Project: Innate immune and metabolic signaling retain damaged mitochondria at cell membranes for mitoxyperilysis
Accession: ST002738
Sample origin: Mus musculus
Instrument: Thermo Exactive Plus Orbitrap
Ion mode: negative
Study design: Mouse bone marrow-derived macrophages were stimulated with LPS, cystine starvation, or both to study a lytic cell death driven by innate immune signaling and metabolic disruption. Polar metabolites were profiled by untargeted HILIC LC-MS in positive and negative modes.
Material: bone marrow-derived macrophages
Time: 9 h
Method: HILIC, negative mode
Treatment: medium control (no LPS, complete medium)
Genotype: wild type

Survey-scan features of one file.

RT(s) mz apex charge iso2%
1398 100.0404 2.7e4 - -
1398 167.0462 2.7e4 - -
1401 102.0197 2.0e5 - -
1403 267.9448 4.0e4 - -
1403 139.0149 2.7e4 - -
1406 236.9712 5.0e5 - -
1406 84.0089 2.6e5 - -
1406 87.0198 4.0e4 - -
1413 115.0149 3.7e4 - -
1413 142.0257 2.7e4 - -
1416 144.0301 3.0e4 - -
1418 127.0149 3.4e4 - -
1431 130.0145 5.5e4 - -
1433 208.9309 3.2e4 - -
1438 118.0145 3.9e4 - -
1441 114.0197 3.7e5 1 -
1441 90.0195 3.0e5 - -
1441 88.0039 2.0e5 - -
1441 112.0040 9.1e4 - -
1441 115.0036 4.4e4 - -
1441 210.9314 4.1e4 - -
1489 87.0450 1.7e5 - -
1489 160.8420 1.0e5 - -
1489 162.8391 9.5e4 - -
1511 68.0137 6.6e5 - -
1519 136.8631 3.0e4 - -
1532 65.9981 3.6e4 - -
1552 148.0251 2.8e4 - -
1554 683.2704 4.3e5 1 5
1564 115.0036 6.3e4 - -
1610 115.0036 5.3e4 - -
1612 208.9345 7.8e4 - -
1622 115.0036 4.7e4 - -
1643 115.0036 3.5e4 - -
1650 115.0036 3.3e4 - -
1653 345.0345 3.2e4 - -
1658 283.0282 9.2e4 - -
1660 203.0294 1.4e5 1 -
1660 237.9926 1.1e5 - -
1660 178.9601 4.3e4 - -
1660 233.0150 3.9e4 - -
1660 238.9810 3.1e4 - -
1665 238.9895 1.3e5 - -
1665 343.0370 1.1e5 1 -
1665 176.9810 7.7e4 1 40
1665 170.9785 4.1e4 - -
1668 156.9993 2.2e5 1 -
1668 172.9941 6.9e4 - -
1668 255.9485 2.8e4 - -
1670 381.0012 4.2e4 - -
1673 254.9482 1.7e5 - -
1673 379.0038 1.5e5 - -
1673 301.0263 3.3e4 - -
1675 159.0149 3.6e4 - -
1678 217.0201 1.0e5 1 -
1683 215.0047 4.9e4 - -
1683 157.0356 4.4e4 - -
1685 380.0045 3.9e4 1 -
1688 187.0099 2.3e5 - -
1690 202.0265 9.4e5 - -
1695 174.0020 6.6e4 - -
1698 256.9455 2.8e4 - -
1708 410.9537 3.3e4 - -
1715 115.0036 3.4e4 - -
1720 202.0286 2.6e5 - -
1733 261.1313 2.8e4 - -
1735 99.0087 8.0e4 - -
1765 115.0036 3.5e4 - -
1783 359.0146 5.9e4 - -
1783 136.8631 2.7e4 - -
1823 232.9975 7.6e4 - -
1831 115.0036 3.5e4 - -
1833 218.0063 2.2e5 - -
1836 299.0059 3.9e4 - -
1858 208.9345 6.6e4 - -
1858 189.9795 4.3e4 - -
1866 174.9925 1.9e5 - -
1868 374.9923 4.3e4 - -
1868 115.0036 3.6e4 - -
1868 219.0071 3.4e4 - -
1878 202.9874 8.1e4 - -
1878 220.9957 6.9e4 - -
1878 115.0036 4.1e4 - -
1913 115.0036 5.0e4 - -
1949 115.0036 3.8e4 - -
1959 115.0036 4.2e4 - -
1966 390.9645 2.7e4 - -
1971 192.9585 3.4e4 - -
1994 115.0036 4.0e4 - -
1999 76.9697 3.2e4 - -
2014 115.0036 4.4e4 - -
2044 115.0036 4.2e4 - -
2084 115.0036 4.2e4 - -
2084 73.9961 2.7e4 - -
2105 115.0036 4.8e4 - -
2110 103.0400 8.4e4 - -
2115 115.0036 4.1e4 - -
2137 136.8631 3.8e4 - -
2180 115.0036 4.4e4 - -
2188 115.0036 5.3e4 - -
